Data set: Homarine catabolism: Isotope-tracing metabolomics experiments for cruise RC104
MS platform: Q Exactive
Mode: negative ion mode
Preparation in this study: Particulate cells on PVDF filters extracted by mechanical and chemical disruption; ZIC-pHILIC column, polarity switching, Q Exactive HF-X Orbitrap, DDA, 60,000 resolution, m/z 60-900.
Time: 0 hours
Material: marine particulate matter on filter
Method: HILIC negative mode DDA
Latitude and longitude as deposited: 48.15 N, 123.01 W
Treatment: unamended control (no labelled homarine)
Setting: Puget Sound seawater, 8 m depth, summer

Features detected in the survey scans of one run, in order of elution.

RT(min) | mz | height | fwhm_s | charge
10.00 | 138.8590 | 1.9e4 | 71 | -
10.00 | 284.7676 | 1.8e4 | 23 | -
10.00 | 207.8460 | 1.8e4 | 12 | -
10.00 | 128.0341 | 1.5e4 | 16 | -
10.00 | 152.0342 | 1.2e4 | 8 | -
10.02 | 121.0507 | 6.5e4 | 7 | -
10.02 | 93.0081 | 5.3e4 | 11 | -
10.02 | 90.0084 | 3.7e4 | 17 | -
10.02 | 189.0774 | 3.6e4 | 12 | -
10.02 | 69.0081 | 3.2e4 | 7 | -
10.02 | 108.0190 | 2.8e4 | 11 | -
10.02 | 133.0396 | 2.0e4 | 11 | -
10.02 | 146.0349 | 1.8e4 | 18 | -
10.02 | 138.0297 | 1.7e4 | 22 | -
10.02 | 135.8936 | 1.5e4 | 13 | -
10.04 | 61.0361 | 4.9e4 | 13 | -
10.04 | 330.9187 | 4.3e4 | 32 | -
10.04 | 66.0085 | 3.8e4 | 11 | -
10.04 | 108.9006 | 2.9e4 | 13 | -
10.04 | 225.8121 | 2.3e4 | 22 | -
10.04 | 311.9117 | 1.7e4 | 15 | -
10.04 | 100.0026 | 1.5e4 | 11 | -
10.04 | 213.8619 | 1.3e4 | 11 | -
10.06 | 96.9208 | 6.2e4 | 17 | -
10.06 | 166.8321 | 5.6e4 | 7 | -
10.06 | 201.8014 | 5.6e4 | 4 | -
10.06 | 193.8149 | 2.9e4 | 17 | -
10.06 | 314.9051 | 2.5e4 | 60 | -
10.06 | 61.0035 | 1.8e4 | 103 | -
10.06 | 101.0343 | 1.5e4 | 8 | -
10.06 | 282.7705 | 1.4e4 | 17 | -
10.06 | 172.9570 | 1.3e4 | 12 | -
10.06 | 234.9305 | 1.3e4 | 21 | -
10.07 | 116.0025 | 2.6e4 | 6 | -
10.07 | 171.0191 | 1.5e4 | 36 | -
10.07 | 180.8587 | 1.5e4 | 13 | -
10.07 | 183.9507 | 1.3e4 | 7 | -
10.07 | 199.1696 | 1.2e4 | 7 | -
10.10 | 246.0568 | 7.4e4 | 60 | -
10.10 | 98.9727 | 4.8e4 | 19 | -
10.10 | 312.9081 | 4.5e4 | 43 | -
10.10 | 227.8092 | 1.7e4 | 21 | -
10.10 | 189.8980 | 1.5e4 | 12 | -
10.10 | 286.8796 | 1.2e4 | 10 | -
10.12 | 244.0823 | 3.1e4 | 40 | -
10.12 | 130.9950 | 1.6e4 | 47 | -
10.12 | 150.8863 | 1.2e4 | 20 | -
10.14 | 208.9340 | 6.7e4 | 27 | -
10.14 | 170.8808 | 2.3e4 | 61 | -
10.14 | 115.9197 | 1.8e4 | 62 | -
10.14 | 61.0201 | 1.4e4 | 17 | -
10.14 | 216.9336 | 1.4e4 | 12 | -
10.14 | 115.0387 | 1.3e4 | 30 | -
10.16 | 332.9156 | 2.0e4 | 28 | -
10.16 | 174.8278 | 1.3e4 | 5 | -
10.16 | 185.9487 | 1.2e4 | 21 | -
10.18 | 96.9207 | 7.9e4 | 9 | -
10.21 | 214.9365 | 5.5e4 | 18 | -
10.21 | 96.9531 | 3.0e4 | 15 | -
10.21 | 249.0548 | 1.5e4 | 19 | -
10.22 | 154.9929 | 3.7e4 | 11 | -
10.22 | 110.8977 | 3.6e4 | 47 | -
10.22 | 87.0074 | 2.6e4 | 64 | -
10.22 | 156.9899 | 1.6e4 | 8 | -
10.22 | 171.9135 | 1.5e4 | 7 | -
10.25 | 198.9536 | 6.3e4 | 41 | -
10.25 | 250.0484 | 4.0e4 | 50 | -
10.25 | 142.9718 | 3.5e4 | 25 | -
10.25 | 235.1208 | 1.5e4 | 9 | -
10.27 | 118.0398 | 5.9e4 | 14 | -
10.27 | 157.0509 | 5.7e4 | 13 | -
10.27 | 108.9007 | 3.9e4 | 45 | -
10.27 | 130.9561 | 2.9e4 | 29 | -
10.27 | 149.0459 | 2.7e4 | 10 | -
10.27 | 195.9347 | 1.3e4 | 17 | -
10.27 | 106.9215 | 1.2e4 | 14 | -
10.27 | 132.9531 | 1.1e4 | 13 | -
10.29 | 148.0505 | 6.5e4 | 5 | -
10.29 | 130.0399 | 6.3e4 | 25 | -
10.29 | 116.0027 | 4.5e4 | 39 | -
10.29 | 66.0084 | 2.9e4 | 31 | -
10.29 | 159.0666 | 2.9e4 | 17 | -
10.29 | 116.9164 | 1.9e4 | 27 | -
10.29 | 161.0454 | 1.9e4 | 63 | -
10.29 | 89.0132 | 1.8e4 | 8 | -
10.29 | 204.8247 | 1.8e4 | 41 | -
10.29 | 119.0238 | 1.5e4 | 10 | -
10.29 | 154.0864 | 1.3e4 | 29 | -
10.31 | 98.9727 | 7.5e4 | 14 | -
10.31 | 117.9997 | 3.5e4 | 39 | -
10.31 | 130.0497 | 2.5e4 | 35 | -
10.31 | 61.0258 | 2.1e4 | 47 | -
10.31 | 153.8676 | 1.8e4 | 23 | -
10.31 | 197.9572 | 1.6e4 | 24 | -
10.31 | 132.0290 | 1.3e4 | 10 | -
10.33 | 61.1147 | 7.7e4 | 7 | -
10.33 | 80.0241 | 1.3e4 | 11 | -
10.35 | 96.9208 | 7.1e4 | 23 | -
10.35 | 254.9382 | 1.5e4 | 25 | -
10.35 | 119.0337 | 1.5e4 | 15 | -
10.35 | 123.6596 | 1.4e4 | 20 | -
10.35 | 101.0231 | 1.3e4 | 20 | -
10.35 | 159.0765 | 1.3e4 | 19 | -
10.35 | 286.9118 | 1.3e4 | 19 | -
10.37 | 74.9389 | 7.7e4 | 43 | -
10.37 | 61.0170 | 7.7e4 | 9 | -
10.37 | 87.9713 | 5.7e4 | 25 | -
10.37 | 89.9684 | 5.1e4 | 19 | -
10.37 | 172.0620 | 3.2e4 | 11 | -
10.37 | 61.0016 | 2.2e4 | 42 | -
10.37 | 125.9451 | 1.9e4 | 23 | -
10.37 | 198.0779 | 1.6e4 | 20 | -
10.37 | 212.2368 | 1.3e4 | 5 | -
10.37 | 94.9125 | 1.1e4 | 16 | -
10.39 | 136.0504 | 7.9e4 | 18 | -
10.39 | 61.1151 | 6.9e4 | 8 | -
10.39 | 131.0351 | 6.4e4 | 19 | -
10.39 | 133.0507 | 5.8e4 | 11 | -
10.39 | 163.0615 | 5.0e4 | 22 | -
10.39 | 184.0066 | 3.8e4 | 38 | -
10.39 | 159.0667 | 3.7e4 | 10 | -
10.39 | 125.0344 | 2.8e4 | 10 | -
10.39 | 137.0344 | 2.8e4 | 24 | -
10.39 | 116.0242 | 2.2e4 | 14 | -
10.39 | 189.0774 | 2.1e4 | 27 | -
10.39 | 123.0187 | 1.9e4 | 24 | -
10.39 | 96.0554 | 1.5e4 | 15 | -
10.39 | 187.0609 | 1.5e4 | 27 | -
10.39 | 118.9505 | 1.3e4 | 20 | -
10.41 | 140.9747 | 4.2e4 | 24 | -
10.41 | 96.9747 | 3.8e4 | 56 | -
10.41 | 252.9413 | 3.6e4 | 42 | -
10.41 | 69.0081 | 2.7e4 | 20 | -
10.41 | 112.9980 | 1.6e4 | 55 | -
10.41 | 211.9121 | 1.6e4 | 11 | -
10.41 | 94.0034 | 1.4e4 | 10 | -
10.43 | 258.9208 | 2.5e4 | 33 | -
10.43 | 62.9841 | 2.1e4 | 16 | -
10.43 | 128.9979 | 1.9e4 | 59 | -
10.45 | 148.8627 | 6.7e4 | 52 | -
10.45 | 136.8797 | 3.3e4 | 52 | -
10.45 | 96.9531 | 2.7e4 | 11 | -
10.45 | 130.8971 | 2.3e4 | 13 | -
10.48 | 117.0181 | 7.8e4 | 53 | -
10.48 | 98.9726 | 6.3e4 | 7 | -
10.48 | 61.0098 | 1.3e4 | 15 | -
10.49 | 167.0122 | 6.8e4 | 42 | -
10.49 | 61.9980 | 3.1e4 | 19 | -
10.49 | 100.9698 | 3.0e4 | 64 | -
10.49 | 172.0274 | 2.8e4 | 31 | -
10.49 | 123.9481 | 2.1e4 | 32 | -
10.49 | 146.0236 | 1.5e4 | 23 | -
10.49 | 164.0456 | 1.2e4 | 16 | -
10.51 | 61.0360 | 3.8e4 | 20 | -
10.51 | 205.8490 | 1.4e4 | 13 | -
10.54 | 96.9624 | 4.0e4 | 26 | -
10.54 | 190.8442 | 2.7e4 | 24 | -
10.54 | 95.9564 | 2.5e4 | 51 | -
10.54 | 290.0727 | 1.5e4 | 16 | -
10.54 | 212.9057 | 1.3e4 | 5 | -
10.56 | 96.9532 | 3.0e4 | 9 | -
10.56 | 61.9902 | 2.2e4 | 59 | -
10.56 | 98.9592 | 1.6e4 | 9 | -
10.58 | 61.1149 | 7.5e4 | 10 | -
10.58 | 61.9839 | 2.6e4 | 39 | -
10.58 | 195.9347 | 1.6e4 | 10 | -
10.58 | 96.7223 | 1.5e4 | 46 | -
10.58 | 61.9780 | 1.2e4 | 6 | -
10.60 | 291.0665 | 5.4e4 | 13 | -
10.60 | 99.9689 | 4.5e4 | 62 | -
10.60 | 188.8471 | 3.7e4 | 34 | -
10.60 | 211.2788 | 2.2e4 | 16 | -
10.60 | 116.0340 | 1.8e4 | 85 | -
10.62 | 170.9128 | 7.1e4 | 55 | -
10.62 | 253.0925 | 6.2e4 | 14 | -
10.62 | 112.9843 | 5.5e4 | 44 | -
10.62 | 93.0081 | 4.5e4 | 10 | -
10.62 | 212.0546 | 4.3e4 | 12 | -
10.62 | 63.9912 | 4.3e4 | 51 | -
10.62 | 160.0604 | 3.3e4 | 6 | -
10.62 | 62.9841 | 2.1e4 | 36 | -
10.62 | 249.0548 | 1.8e4 | 10 | -
10.62 | 123.0187 | 1.6e4 | 12 | -
10.62 | 172.0620 | 1.5e4 | 16 | -
10.62 | 84.0191 | 1.5e4 | 16 | -
10.62 | 213.8620 | 1.5e4 | 25 | -
10.62 | 146.0349 | 1.4e4 | 15 | -
10.64 | 96.9208 | 5.5e4 | 11 | -
10.64 | 332.9158 | 1.3e4 | 21 | -
10.67 | 212.8612 | 4.6e4 | 47 | -
10.67 | 217.0479 | 2.8e4 | 19 | -
10.67 | 210.8396 | 2.2e4 | 45 | -
10.67 | 286.7648 | 2.0e4 | 20 | -
10.67 | 181.0708 | 1.9e4 | 14 | -
10.67 | 140.9182 | 1.9e4 | 11 | -
10.67 | 282.8025 | 1.5e4 | 19 | -
10.67 | 97.0187 | 1.3e4 | 5 | -
10.67 | 132.9524 | 1.1e4 | 14 | -
10.68 | 61.0142 | 3.0e4 | 20 | -
10.68 | 105.0180 | 2.2e4 | 54 | -
10.68 | 61.0050 | 1.4e4 | 35 | -
10.71 | 214.8585 | 6.4e4 | 37 | 1
10.71 | 96.9529 | 3.5e4 | 7 | -
10.71 | 186.8499 | 2.7e4 | 57 | -
10.71 | 396.9114 | 1.7e4 | 16 | -
10.71 | 280.7735 | 1.3e4 | 15 | -
10.73 | 158.8457 | 4.7e4 | 24 | -
10.73 | 137.9439 | 3.2e4 | 19 | -
10.73 | 398.9088 | 2.1e4 | 19 | -
10.75 | 102.0184 | 2.3e4 | 25 | -
10.75 | 61.0028 | 2.2e4 | 65 | -
10.75 | 223.8152 | 2.2e4 | 34 | -
10.75 | 258.9209 | 1.5e4 | 12 | -
10.75 | 180.8587 | 1.3e4 | 9 | -
10.75 | 123.6861 | 1.3e4 | 44 | -
10.77 | 172.9101 | 3.2e4 | 10 | -
10.77 | 240.7891 | 3.0e4 | 16 | -
10.77 | 284.7676 | 3.0e4 | 21 | -
10.77 | 121.0282 | 2.9e4 | 55 | -
10.77 | 282.7704 | 2.4e4 | 36 | -
10.77 | 192.8736 | 2.0e4 | 25 | -
10.77 | 209.8433 | 1.5e4 | 29 | -
10.77 | 250.8354 | 1.3e4 | 16 | -
10.79 | 228.8058 | 5.8e4 | 25 | -
10.79 | 161.9018 | 3.0e4 | 79 | -
10.79 | 76.9576 | 2.0e4 | 29 | -
10.79 | 230.8029 | 1.7e4 | 20 | -
10.79 | 238.7921 | 1.3e4 | 11 | -
10.81 | 222.8143 | 8.0e4 | 27 | -
10.81 | 160.9050 | 2.9e4 | 76 | -
10.81 | 169.9164 | 2.9e4 | 56 | -
10.81 | 171.9135 | 2.4e4 | 15 | -
10.81 | 242.7863 | 2.0e4 | 36 | -
10.81 | 168.8837 | 2.0e4 | 51 | -
10.81 | 205.8490 | 1.9e4 | 15 | -
10.81 | 119.0339 | 1.2e4 | 32 | -
10.83 | 187.8826 | 3.0e4 | 30 | -
10.85 | 204.8480 | 6.1e4 | 36 | -
10.85 | 96.9208 | 4.5e4 | 11 | -
10.85 | 216.8557 | 3.2e4 | 34 | -
10.85 | 189.8797 | 2.9e4 | 20 | -
10.85 | 222.8229 | 2.1e4 | 22 | -
10.85 | 204.8568 | 1.5e4 | 22 | -
10.85 | 97.9727 | 1.3e4 | 14 | -
10.87 | 208.8424 | 5.8e4 | 29 | -
10.87 | 190.8762 | 5.1e4 | 42 | -
10.87 | 96.9625 | 4.5e4 | 12 | -
10.87 | 130.8965 | 2.2e4 | 11 | -
10.87 | 97.2156 | 1.8e4 | 34 | -
10.87 | 264.8363 | 1.5e4 | 11 | -
10.87 | 174.0763 | 1.2e4 | 17 | -
10.90 | 135.0287 | 5.5e4 | 39 | -
10.90 | 211.2789 | 3.2e4 | 26 | -
10.90 | 186.8904 | 2.9e4 | 16 | -
10.90 | 159.0664 | 2.2e4 | 14 | -
10.92 | 61.0167 | 7.8e4 | 11 | -
10.92 | 98.9727 | 6.2e4 | 8 | -
10.92 | 159.8441 | 2.1e4 | 19 | -
10.92 | 118.9505 | 1.3e4 | 18 | -
10.92 | 262.8391 | 1.3e4 | 6 | -
10.92 | 140.0454 | 1.2e4 | 9 | -
10.94 | 173.8280 | 2.4e4 | 16 | -
10.94 | 153.8676 | 1.9e4 | 34 | -
10.94 | 61.0256 | 1.8e4 | 24 | -
10.94 | 96.9863 | 1.8e4 | 17 | -
10.94 | 262.8475 | 1.3e4 | 11 | -
10.94 | 96.0554 | 1.2e4 | 11 | -
10.96 | 166.8340 | 6.6e4 | 17 | -
10.96 | 184.8933 | 3.7e4 | 19 | -
10.96 | 199.0040 | 2.7e4 | 20 | -
10.97 | 110.9332 | 6.5e4 | 40 | -
10.97 | 215.0319 | 3.1e4 | 12 | -
10.97 | 211.9116 | 2.7e4 | 37 | -
10.99 | 136.8620 | 7.9e4 | 24 | -
10.99 | 166.8357 | 4.9e4 | 17 | -
10.99 | 228.9038 | 3.9e4 | 12 | -
10.99 | 168.8311 | 2.8e4 | 19 | -
10.99 | 246.8701 | 2.4e4 | 21 | -
10.99 | 185.9271 | 2.2e4 | 19 | -
10.99 | 244.8729 | 1.8e4 | 14 | -
10.99 | 242.8842 | 1.5e4 | 17 | -
10.99 | 230.9011 | 1.3e4 | 21 | -
11.01 | 61.0168 | 6.1e4 | 6 | -
11.01 | 171.8311 | 3.9e4 | 40 | -
11.01 | 161.8414 | 3.3e4 | 16 | -
11.01 | 217.0293 | 1.3e4 | 8 | -
11.01 | 228.8719 | 1.2e4 | 12 | -
11.03 | 98.9727 | 5.0e4 | 6 | -
11.03 | 74.9606 | 3.6e4 | 42 | -
11.03 | 96.9208 | 2.9e4 | 8 | -
11.03 | 211.9462 | 2.0e4 | 20 | -
11.03 | 227.9072 | 1.7e4 | 7 | -
11.03 | 157.0608 | 1.5e4 | 15 | -
11.03 | 150.9175 | 1.4e4 | 25 | -
11.03 | 172.0619 | 1.2e4 | 9 | -
11.06 | 158.8457 | 5.1e4 | 9 | -
11.06 | 244.8814 | 1.9e4 | 8 | -
11.06 | 174.8273 | 1.7e4 | 48 | -
11.06 | 286.1060 | 1.3e4 | 10 | -
11.08 | 172.8293 | 8.0e4 | 16 | -
11.08 | 152.9467 | 4.8e4 | 19 | -
11.08 | 201.8014 | 4.3e4 | 15 | -
11.08 | 174.8282 | 3.3e4 | 16 | -
11.08 | 226.9066 | 3.2e4 | 17 | -
11.08 | 312.1298 | 2.2e4 | 17 | -
11.08 | 168.9242 | 2.2e4 | 10 | -
11.08 | 210.9054 | 1.5e4 | 9 | -
11.08 | 226.8737 | 1.3e4 | 13 | -
11.10 | 166.9270 | 4.7e4 | 15 | -
11.10 | 208.9405 | 3.8e4 | 9 | -
11.10 | 210.9378 | 2.8e4 | 8 | -
11.10 | 172.8312 | 2.5e4 | 21 | -
11.10 | 151.9502 | 2.4e4 | 17 | -
11.10 | 61.9980 | 2.3e4 | 14 | -
11.10 | 224.9180 | 2.1e4 | 7 | -
11.10 | 209.9414 | 1.6e4 | 10 | -
11.10 | 192.9394 | 1.5e4 | 5 | -
11.10 | 212.8765 | 1.2e4 | 32 | -
11.12 | 190.9421 | 2.3e4 | 8 | -
11.14 | 85.0282 | 3.9e4 | 39 | -
11.16 | 157.1224 | 3.2e4 | 16 | -
11.16 | 94.9629 | 2.7e4 | 12 | -
11.18 | 160.0506 | 1.7e4 | 23 | -
11.18 | 187.0615 | 1.6e4 | 45 | -
11.18 | 212.0253 | 1.6e4 | 35 | -
11.18 | 221.1541 | 1.4e4 | 8 | -
11.18 | 118.0497 | 1.4e4 | 25 | -
11.18 | 133.0589 | 1.4e4 | 11 | -
11.21 | 121.0283 | 4.4e4 | 16 | -
11.21 | 114.9005 | 2.3e4 | 40 | -
11.21 | 228.0695 | 1.9e4 | 68 | -
11.21 | 248.9650 | 1.9e4 | 15 | -
11.21 | 215.0821 | 1.6e4 | 46 | -
11.23 | 61.1149 | 7.8e4 | 10 | -
11.23 | 211.2786 | 4.7e4 | 29 | -
11.23 | 94.0285 | 1.6e4 | 21 | -
11.23 | 152.0342 | 1.6e4 | 37 | -
11.25 | 123.9008 | 4.7e4 | 142 | -
11.25 | 107.0367 | 1.4e4 | 10 | -
11.25 | 138.0298 | 1.3e4 | 34 | -
11.28 | 120.0555 | 7.2e4 | 15 | -
11.28 | 121.0282 | 3.8e4 | 5 | -
11.28 | 115.0388 | 3.6e4 | 19 | -
11.28 | 177.0773 | 3.1e4 | 7 | -
11.28 | 243.0982 | 2.9e4 | 11 | -
11.28 | 154.0863 | 2.0e4 | 33 | -
11.28 | 135.0552 | 1.9e4 | 15 | -
11.28 | 212.1231 | 1.7e4 | 35 | -
11.28 | 301.9243 | 1.7e4 | 30 | -
11.28 | 127.0501 | 1.4e4 | 17 | -
11.28 | 120.0191 | 1.3e4 | 10 | -
11.28 | 198.0779 | 1.3e4 | 17 | -
11.28 | 190.0725 | 1.3e4 | 13 | -
11.28 | 164.0820 | 1.2e4 | 6 | -
11.30 | 68.0129 | 7.9e4 | 5 | -
11.30 | 96.9761 | 7.9e4 | 18 | -
11.30 | 136.0505 | 7.3e4 | 15 | -
11.30 | 148.0506 | 7.1e4 | 14 | -
11.30 | 134.0348 | 6.7e4 | 17 | -
11.30 | 121.0507 | 6.3e4 | 15 | -
11.30 | 130.0399 | 6.0e4 | 13 | -
11.30 | 122.0347 | 6.0e4 | 23 | -
11.30 | 110.0347 | 6.0e4 | 9 | -
11.30 | 131.0351 | 5.5e4 | 14 | -
11.30 | 111.0551 | 5.5e4 | 10 | -
11.30 | 163.0616 | 5.5e4 | 17 | -
11.30 | 171.0667 | 5.5e4 | 13 | -
11.30 | 150.0662 | 5.4e4 | 26 | -
11.30 | 124.0504 | 5.3e4 | 10 | -
11.30 | 147.0665 | 4.7e4 | 13 | -
11.30 | 138.0661 | 4.6e4 | 10 | -
11.30 | 66.0084 | 4.5e4 | 10 | -
11.30 | 61.0359 | 4.5e4 | 6 | -
11.30 | 95.0238 | 4.4e4 | 13 | -
11.30 | 186.0777 | 4.4e4 | 13 | -
11.30 | 162.0663 | 3.7e4 | 10 | -
11.30 | 140.9181 | 3.5e4 | 6 | -
11.30 | 111.0187 | 3.5e4 | 10 | -
11.30 | 103.9189 | 3.5e4 | 5 | -
11.30 | 125.0344 | 3.2e4 | 9 | -
11.30 | 134.0712 | 3.1e4 | 17 | -
11.30 | 93.0081 | 3.1e4 | 7 | -
11.30 | 108.0190 | 3.0e4 | 12 | -
11.30 | 114.0184 | 3.0e4 | 15 | -
11.30 | 90.9322 | 2.8e4 | 20 | -
11.30 | 160.0619 | 2.6e4 | 6 | -
11.30 | 125.8991 | 2.4e4 | 14 | -
11.30 | 108.0554 | 2.4e4 | 5 | -
11.30 | 149.0458 | 2.3e4 | 13 | -
11.30 | 178.8145 | 2.2e4 | 8 | -
11.30 | 173.0825 | 2.2e4 | 15 | -
11.30 | 163.9864 | 2.2e4 | 10 | -
11.30 | 140.0454 | 2.1e4 | 13 | -
11.30 | 150.0298 | 1.9e4 | 9 | -
11.30 | 202.0727 | 1.9e4 | 18 | -
11.30 | 161.0452 | 1.9e4 | 25 | -
11.30 | 146.0349 | 1.8e4 | 23 | -
11.30 | 166.0613 | 1.7e4 | 8 | -
11.30 | 84.0190 | 1.7e4 | 17 | -
11.30 | 239.1396 | 1.5e4 | 45 | -
